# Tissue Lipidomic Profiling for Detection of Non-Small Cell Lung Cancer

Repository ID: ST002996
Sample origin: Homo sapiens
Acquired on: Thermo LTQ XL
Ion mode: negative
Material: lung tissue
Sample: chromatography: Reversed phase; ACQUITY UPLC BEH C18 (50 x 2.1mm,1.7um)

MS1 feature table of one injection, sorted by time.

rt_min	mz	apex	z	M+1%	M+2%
9.15	187.9411	3.6e5	-	-	-
9.15	166.0401	7.5e4	-	-	-
9.17	788.4070	7.2e4	-	-	-
9.17	174.0300	7.0e4	-	-	-
9.17	194.0351	6.6e4	-	-	-
9.17	735.5210	5.9e4	-	-	-
9.19	794.5858	1.4e5	-	-	-
9.19	817.5719	1.0e5	-	-	-
9.19	715.5123	5.4e4	-	-	-
9.21	132.0191	4.0e5	-	-	-
9.21	701.5127	1.4e5	-	-	-
9.21	308.9841	8.8e4	-	-	-
9.21	841.6472	8.5e4	-	-	-
9.21	117.0188	7.5e4	-	-	-
9.21	810.5664	6.7e4	-	-	-
9.21	844.6094	5.9e4	-	-	-
9.21	790.4783	5.7e4	-	-	-
9.21	281.2487	5.2e4	-	-	-
9.21	233.0465	4.9e4	-	-	-
9.23	686.5737	9.2e4	-	-	-
9.23	789.1557	8.5e4	-	-	-
9.23	163.0027	6.9e4	-	-	-
9.23	949.6217	6.2e4	-	-	-
9.23	225.0611	5.7e4	-	-	-
9.23	199.0253	5.4e4	-	-	-
9.23	111.0186	5.2e4	-	-	-
9.25	712.5286	1.7e5	-	-	-
9.25	191.0277	6.2e4	-	-	-
9.25	142.0228	4.8e4	-	-	-
9.28	956.6250	8.4e4	-	-	-
9.28	581.5268	7.5e4	-	-	-
9.28	859.5364	7.3e4	-	-	-
9.30	704.5602	1.0e5	-	-	-
9.32	900.6069	1.5e5	-	-	-
9.32	713.5332	1.0e5	-	-	-
9.32	750.4739	9.7e4	-	-	-
9.34	816.5684	3.3e5	-	-	-
9.34	754.5571	1.1e5	-	-	-
9.34	117.0190	1.0e5	-	-	-
9.34	209.0661	5.0e4	-	-	-
